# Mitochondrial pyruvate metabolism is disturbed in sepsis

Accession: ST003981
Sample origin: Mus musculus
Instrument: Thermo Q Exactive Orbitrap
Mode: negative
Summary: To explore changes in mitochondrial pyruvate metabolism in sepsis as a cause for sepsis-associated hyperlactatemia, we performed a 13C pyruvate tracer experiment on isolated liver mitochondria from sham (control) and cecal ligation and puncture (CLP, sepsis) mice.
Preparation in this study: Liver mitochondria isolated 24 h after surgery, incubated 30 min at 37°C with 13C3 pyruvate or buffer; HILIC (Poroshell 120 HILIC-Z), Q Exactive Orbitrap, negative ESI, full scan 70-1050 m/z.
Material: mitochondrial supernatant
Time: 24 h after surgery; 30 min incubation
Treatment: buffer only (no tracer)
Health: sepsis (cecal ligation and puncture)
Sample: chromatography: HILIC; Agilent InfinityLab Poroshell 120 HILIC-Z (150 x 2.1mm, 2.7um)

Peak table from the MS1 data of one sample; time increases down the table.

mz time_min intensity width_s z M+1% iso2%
208.101 25.27 3.6e5 12 - - -
299.196 25.27 3.5e5 80 - - -
151.076 25.27 3.0e5 16 - - -
239.148 25.27 3.0e5 17 - - -
296.185 25.28 9.2e6 35 - - -
284.149 25.28 2.6e6 13 1 16 -
241.191 25.28 9.7e5 19 - - -
412.142 25.28 3.8e5 9 - - -
230.175 25.28 3.1e5 53 - - -
227.176 25.28 3.0e5 64 - - -
239.128 25.29 5.0e5 14 - - -
201.149 25.29 4.6e5 14 - - -
356.261 25.29 3.3e5 20 - - -
625.443 25.30 8.0e5 9 1 41 -
394.220 25.30 3.1e5 9 - - -
297.217 25.31 2.0e6 31 1 17 -
252.160 25.32 1.8e6 89 - - -
297.189 25.32 1.6e6 26 - - -
207.150 25.32 8.7e5 22 - - -
328.248 25.32 4.4e5 22 - - -
241.144 25.32 3.8e5 19 - - -
172.958 25.33 5.7e5 62 - - -
185.118 25.33 2.9e5 20 - - -
301.212 25.34 9.6e5 22 - - -
271.173 25.35 3.1e5 16 - - -
303.191 25.36 2.7e6 22 1 16 -
312.126 25.36 1.2e6 13 - - -
540.373 25.36 4.2e5 15 - - -
536.370 25.36 3.4e5 12 - - -
154.124 25.37 1.0e6 14 - - -
253.163 25.37 3.1e5 53 - - -
309.181 25.37 3.0e5 63 - - -
236.201 25.38 6.0e5 14 - - -
413.301 25.39 1.0e6 18 - - -
399.249 25.39 3.1e5 50 - - -
184.170 25.40 1.7e6 14 - - -
553.385 25.40 1.4e6 10 1 27 -
467.312 25.40 9.6e5 15 1 32 -
484.339 25.40 5.2e5 17 - - -
328.230 25.40 3.3e5 16 - - -
228.151 25.40 3.2e5 9 - - -
138.020 25.40 2.9e5 17 - - -
355.294 25.41 6.1e5 32 - - -
482.331 25.41 3.4e5 9 - - -
98.061 25.42 3.9e6 39 - - -
537.354 25.42 3.8e5 11 - - -
498.354 25.43 8.4e5 12 1 25 -
272.149 25.43 6.9e5 15 - - -
258.189 25.43 4.8e5 20 - - -
521.359 25.44 3.2e5 7 - - -
425.337 25.46 6.7e6 18 1 26 4
257.186 25.46 3.5e6 21 - - -
253.144 25.46 1.2e6 14 - - -
481.328 25.46 1.2e6 11 - - -
580.470 25.46 5.8e5 12 - - -
209.154 25.46 3.9e5 11 - - -
242.164 25.46 3.5e5 10 - - -
240.166 25.46 3.3e5 9 - - -
264.243 25.47 6.3e5 27 - - -
343.258 25.48 5.3e6 23 - - -
342.190 25.48 9.1e5 41 - - -
322.162 25.48 4.7e5 13 - - -
524.378 25.48 4.4e5 12 - - -
240.153 25.48 3.7e5 12 - - -
399.285 25.48 3.6e5 36 - - -
98.025 25.48 3.4e5 64 - - -
291.170 25.48 3.4e5 10 - - -
210.077 25.48 3.0e5 43 - - -
142.124 25.49 5.7e6 26 - - -
198.150 25.49 2.9e6 26 1 11 -
319.214 25.49 3.1e5 14 - - -
525.391 25.50 1.9e6 10 1 33 -
171.150 25.50 1.7e6 17 - - -
317.206 25.51 1.5e6 19 - - -
523.375 25.51 1.3e6 14 - - -
360.256 25.51 3.0e5 15 - - -
423.249 25.51 2.9e5 14 - - -
283.238 25.52 2.1e6 47 1 18 -
325.211 25.52 1.1e6 41 - - -
344.261 25.52 9.6e5 23 - - -
284.131 25.52 8.1e5 16 - - -
512.379 25.52 4.0e5 21 - - -
371.290 25.52 3.4e5 57 - - -
233.118 25.53 2.1e6 17 1 17 -
350.232 25.53 9.4e5 13 - - -
260.165 25.53 6.2e5 17 - - -
293.162 25.53 3.2e5 19 - - -
213.149 25.54 8.4e5 20 - - -
143.127 25.56 5.2e5 22 - - -
338.288 25.56 4.8e5 37 - - -
356.278 25.58 3.7e5 41 - - -
315.179 25.59 3.8e5 8 - - -
265.191 25.59 2.9e5 51 - - -
342.299 25.60 7.2e6 17 1 22 -
339.227 25.60 1.7e6 33 - - -
511.375 25.60 1.2e6 22 - - -
322.195 25.60 3.9e5 14 - - -
320.198 25.61 9.7e5 22 - - -
386.253 25.61 3.7e5 26 - - -
297.181 25.61 3.7e5 20 - - -
